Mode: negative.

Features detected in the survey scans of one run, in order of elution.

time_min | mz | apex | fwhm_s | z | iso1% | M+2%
15.75 | 101.932 | 3.9e1 | 5 | - | - | -
15.75 | 406.681 | 9.1e0 | 4 | - | - | -
15.76 | 374.718 | 1.1e1 | 3 | - | - | -
15.77 | 925.203 | 2.1e1 | 9 | - | - | -
15.77 | 217.854 | 1.5e1 | 8 | - | - | -
15.78 | 113.925 | 3.7e1 | 40 | - | - | -
15.78 | 713.161 | 2.7e1 | 5 | - | - | -
15.78 | 169.870 | 9.3e0 | 4 | - | - | -
15.79 | 201.856 | 3.1e1 | 11 | - | - | -
15.79 | 713.185 | 2.4e1 | 6 | - | - | -
15.79 | 412.697 | 8.1e0 | 3 | - | - | -
15.80 | 210.823 | 1.2e1 | 4 | - | - | -
15.80 | 487.619 | 1.1e1 | 3 | - | - | -
15.81 | 613.382 | 3.2e1 | 4 | - | - | -
15.81 | 236.813 | 1.7e1 | 2 | - | - | -
15.81 | 326.180 | 9.1e0 | 3 | - | - | -
15.81 | 494.108 | 1.8e1 | 7 | - | - | -
15.81 | 255.231 | 1.4e1 | 7 | - | - | -
15.81 | 135.894 | 1.3e1 | 4 | - | - | -
15.82 | 144.923 | 4.2e1 | 9 | - | - | -
15.82 | 234.819 | 2.4e1 | 13 | - | - | -
15.82 | 356.168 | 1.6e1 | 5 | - | - | -
15.82 | 275.788 | 9.1e0 | 5 | - | - | -
15.84 | 190.855 | 8.1e0 | 4 | - | - | -
15.85 | 409.268 | 2.1e1 | 5 | - | - | -
15.85 | 492.111 | 1.6e1 | 4 | - | - | -
15.85 | 708.467 | 1.1e1 | 5 | - | - | -
15.86 | 293.180 | 3.8e1 | 14 | - | - | -
15.86 | 102.933 | 1.9e1 | 4 | - | - | -
15.86 | 214.855 | 1.4e1 | 3 | - | - | -
15.86 | 683.462 | 3.1e1 | 5 | - | - | -
15.86 | 272.785 | 2.3e1 | 6 | - | - | -
15.87 | 218.824 | 2.2e1 | 5 | - | - | -
15.87 | 198.862 | 1.8e1 | 8 | - | - | -
15.88 | 669.516 | 1.2e1 | 4 | - | - | -
15.89 | 707.468 | 2.1e1 | 3 | - | - | -
15.89 | 299.256 | 1.5e1 | 7 | - | - | -
15.89 | 141.922 | 1.3e1 | 7 | - | - | -
15.89 | 145.923 | 8.9e0 | 6 | - | - | -
15.90 | 713.187 | 2.3e1 | 5 | - | - | -
15.90 | 709.487 | 1.9e1 | 4 | - | - | -
15.91 | 355.159 | 2.6e1 | 4 | - | - | -
15.91 | 699.500 | 9.1e0 | 4 | - | - | -
15.92 | 406.269 | 3.3e1 | 8 | - | - | -
15.92 | 183.855 | 1.2e1 | 8 | - | - | -
15.92 | 223.839 | 7.1e0 | 4 | - | - | -
15.93 | 144.918 | 2.6e1 | 4 | - | - | -
15.93 | 714.179 | 1.3e1 | 8 | - | - | -
15.94 | 485.286 | 2.5e1 | 6 | - | - | -
15.94 | 197.860 | 1.3e1 | 3 | - | - | -
15.94 | 118.897 | 1.0e1 | 6 | - | - | -
15.95 | 162.838 | 1.4e1 | 4 | - | - | -
15.95 | 407.261 | 1.2e1 | 5 | - | - | -
15.95 | 138.897 | 5.1e0 | 4 | - | - | -
15.97 | 114.937 | 2.4e1 | 5 | - | - | -
15.97 | 1001.236 | 1.0e1 | 3 | - | - | -
15.97 | 216.849 | 3.6e1 | 14 | - | - | -
15.98 | 707.442 | 2.0e1 | 4 | - | - | -
15.98 | 691.551 | 1.5e1 | 5 | - | - | -
15.98 | 287.771 | 8.1e0 | 5 | - | - | -
15.99 | 183.864 | 1.3e1 | 4 | - | - | -
15.99 | 197.855 | 1.2e1 | 4 | - | - | -
16.00 | 499.366 | 2.6e1 | 8 | - | - | -
16.01 | 113.926 | 4.2e1 | 12 | - | - | -
16.01 | 325.178 | 4.1e1 | 2 | - | - | -
16.01 | 167.873 | 8.7e0 | 5 | - | - | -
16.01 | 126.930 | 7.1e0 | 3 | - | - | -
16.02 | 1002.244 | 9.1e0 | 3 | - | - | -
16.02 | 494.108 | 9.1e0 | 3 | - | - | -
16.03 | 216.854 | 3.5e1 | 9 | - | - | -
16.04 | 308.744 | 1.6e1 | 4 | - | - | -
16.04 | 264.169 | 6.2e0 | 3 | - | - | -
16.05 | 101.932 | 4.5e1 | 9 | - | - | -
16.05 | 162.839 | 2.1e1 | 4 | - | - | -
16.05 | 407.266 | 2.0e1 | 4 | - | - | -
16.05 | 208.828 | 1.6e1 | 4 | - | - | -
16.05 | 521.313 | 1.0e1 | 4 | - | - | -
16.06 | 325.184 | 3.3e1 | 3 | - | - | -
16.06 | 926.223 | 1.7e1 | 4 | - | - | -
16.06 | 199.797 | 7.8e0 | 7 | - | - | -
16.06 | 710.460 | 6.4e0 | 3 | - | - | -
16.07 | 572.439 | 1.1e1 | 4 | - | - | -
16.07 | 309.756 | 7.1e0 | 2 | - | - | -
16.08 | 234.819 | 3.7e1 | 8 | - | - | -
16.08 | 406.265 | 3.0e1 | 5 | - | - | -
16.08 | 468.316 | 1.7e1 | 5 | - | - | -
16.08 | 424.371 | 1.2e1 | 6 | - | - | -
16.08 | 183.855 | 1.1e1 | 5 | - | - | -
16.08 | 146.939 | 8.9e0 | 6 | - | - | -
16.08 | 293.178 | 3.3e1 | 6 | - | - | -
16.08 | 218.824 | 2.7e1 | 8 | - | - | -
16.09 | 144.923 | 3.7e1 | 16 | - | - | -
16.09 | 178.838 | 7.1e0 | 5 | - | - | -
16.10 | 101.930 | 3.9e1 | 8 | - | - | -
16.10 | 655.515 | 3.5e1 | 6 | - | - | -
16.11 | 707.449 | 1.6e1 | 4 | - | - | -
16.12 | 136.892 | 4.5e1 | 25 | - | - | -
16.12 | 486.275 | 1.3e1 | 4 | - | - | -
16.13 | 325.179 | 3.0e1 | 4 | - | - | -
16.13 | 198.862 | 2.0e1 | 5 | - | - | -
16.14 | 201.856 | 3.8e1 | 19 | - | - | -
16.14 | 485.267 | 2.2e1 | 4 | - | - | -
16.14 | 160.840 | 2.0e1 | 8 | - | - | -
16.14 | 656.527 | 1.9e1 | 7 | - | - | -
16.14 | 174.863 | 1.6e1 | 4 | - | - | -
16.14 | 185.865 | 8.1e0 | 3 | - | - | -
16.14 | 189.857 | 7.1e0 | 4 | - | - | -
16.15 | 327.256 | 1.1e1 | 5 | - | - | -
16.15 | 901.651 | 1.1e1 | 5 | - | - | -
16.15 | 505.206 | 1.0e1 | 4 | - | - | -
16.16 | 214.864 | 9.1e0 | 4 | - | - | -
16.16 | 132.899 | 8.5e0 | 4 | - | - | -
16.17 | 527.428 | 5.0e0 | 5 | - | - | -
16.18 | 132.862 | 8.1e0 | 8 | - | - | -
16.19 | 197.807 | 3.4e1 | 6 | - | - | -
16.19 | 656.508 | 1.6e1 | 4 | - | - | -
16.19 | 714.176 | 1.6e1 | 7 | - | - | -
16.19 | 118.904 | 1.4e1 | 4 | - | - | -
16.19 | 125.930 | 3.0e1 | 16 | - | - | -
16.20 | 481.327 | 3.1e1 | 11 | - | - | -
16.20 | 485.280 | 2.6e1 | 2 | - | - | -
16.20 | 199.797 | 1.2e1 | 4 | - | - | -
16.20 | 249.144 | 8.3e0 | 3 | - | - | -
16.20 | 126.926 | 6.1e0 | 4 | - | - | -
16.21 | 114.934 | 2.6e1 | 2 | - | - | -
16.21 | 390.708 | 5.1e0 | 5 | - | - | -
16.22 | 197.855 | 1.2e1 | 4 | - | - | -
16.22 | 613.381 | 9.4e0 | 4 | - | - | -
16.22 | 1002.284 | 9.1e0 | 4 | - | - | -
16.23 | 201.854 | 3.7e1 | 15 | - | - | -
16.24 | 685.493 | 4.9e1 | 10 | - | - | -
16.24 | 102.932 | 1.5e1 | 3 | - | - | -
16.24 | 637.146 | 1.2e1 | 4 | - | - | -
16.24 | 234.821 | 4.4e1 | 10 | - | - | -
16.24 | 145.929 | 9.9e0 | 8 | - | - | -
16.24 | 217.858 | 9.7e0 | 6 | - | - | -
16.25 | 125.928 | 2.7e1 | 24 | - | - | -
16.26 | 236.816 | 1.9e1 | 14 | - | - | -
16.27 | 681.450 | 1.9e1 | 4 | - | - | -
16.27 | 326.192 | 9.4e0 | 4 | - | - | -
16.27 | 646.517 | 6.1e0 | 4 | - | - | -
16.28 | 710.519 | 9.1e0 | 4 | - | - | -
16.28 | 638.157 | 7.1e0 | 5 | - | - | -
16.29 | 162.838 | 2.4e1 | 14 | - | - | -
16.29 | 208.827 | 9.4e0 | 3 | - | - | -
16.30 | 325.184 | 2.9e1 | 7 | - | - | -
16.30 | 184.862 | 2.9e1 | 14 | - | - | -
16.30 | 311.175 | 5.1e0 | 3 | - | - | -
16.30 | 299.772 | 8.1e0 | 2 | - | - | -
16.30 | 132.991 | 4.5e0 | 4 | - | - | -
16.31 | 113.925 | 4.4e1 | 33 | - | - | -
16.31 | 406.267 | 3.4e1 | 4 | - | - | -
16.31 | 144.927 | 2.6e1 | 7 | - | - | -
16.31 | 459.332 | 1.8e1 | 4 | - | - | -
16.31 | 118.926 | 1.6e1 | 10 | - | - | -
16.32 | 123.903 | 1.0e1 | 5 | - | - | -
16.33 | 265.153 | 9.1e0 | 5 | - | - | -
16.33 | 103.921 | 6.1e0 | 6 | - | - | -
16.33 | 476.184 | 6.1e0 | 6 | - | - | -
16.34 | 182.985 | 1.0e1 | 4 | - | - | -
16.35 | 295.741 | 8.1e0 | 6 | - | - | -
16.35 | 210.820 | 6.1e0 | 3 | - | - | -
16.35 | 1071.164 | 4.1e0 | 4 | - | - | -
16.35 | 713.184 | 2.1e1 | 5 | - | - | -
16.36 | 574.433 | 3.5e1 | 10 | - | - | -
16.36 | 902.675 | 1.8e1 | 6 | 1 | 62 | -
16.36 | 627.419 | 1.4e1 | 5 | - | - | -
16.36 | 452.333 | 1.1e1 | 7 | - | - | -
16.37 | 407.254 | 1.5e1 | 5 | - | - | -
16.37 | 102.933 | 1.4e1 | 3 | - | - | -
16.37 | 639.488 | 8.1e0 | 4 | - | - | -
16.38 | 293.174 | 3.1e1 | 11 | - | - | -
16.38 | 465.334 | 2.1e1 | 6 | - | - | -
16.39 | 901.674 | 2.8e1 | 7 | - | - | -
16.39 | 206.821 | 9.1e0 | 5 | - | - | -
16.39 | 182.869 | 7.1e0 | 6 | - | - | -
16.40 | 234.815 | 3.7e1 | 8 | - | - | -
16.40 | 901.653 | 2.1e1 | 4 | - | - | -
16.40 | 486.276 | 9.1e0 | 3 | - | - | -
16.41 | 160.843 | 2.9e1 | 22 | - | - | -
16.41 | 721.456 | 1.3e1 | 5 | - | - | -
16.41 | 102.944 | 1.3e1 | 3 | - | - | -
16.44 | 218.821 | 2.8e1 | 6 | - | - | -
16.44 | 164.837 | 1.1e1 | 11 | - | - | -
16.45 | 423.325 | 4.1e1 | 5 | - | - | -
16.46 | 234.820 | 3.1e1 | 3 | - | - | -
16.46 | 102.931 | 1.9e1 | 3 | - | - | -
16.46 | 695.548 | 1.4e1 | 5 | - | - | -
16.46 | 132.871 | 9.1e0 | 7 | - | - | -
16.46 | 740.344 | 8.1e0 | 6 | - | - | -
16.47 | 713.171 | 3.6e1 | 29 | 1 | 45 | -
16.47 | 451.339 | 1.3e1 | 5 | - | - | -
16.47 | 321.207 | 6.1e0 | 4 | - | - | -
16.49 | 195.810 | 3.1e1 | 7 | - | - | -
16.49 | 482.330 | 1.1e1 | 4 | - | - | -
16.49 | 903.682 | 9.3e0 | 3 | - | - | -
16.49 | 118.898 | 9.1e0 | 10 | - | - | -
16.50 | 197.807 | 4.6e1 | 19 | - | - | -
16.50 | 667.503 | 2.0e1 | 5 | - | - | -
16.50 | 135.894 | 1.4e1 | 11 | - | - | -
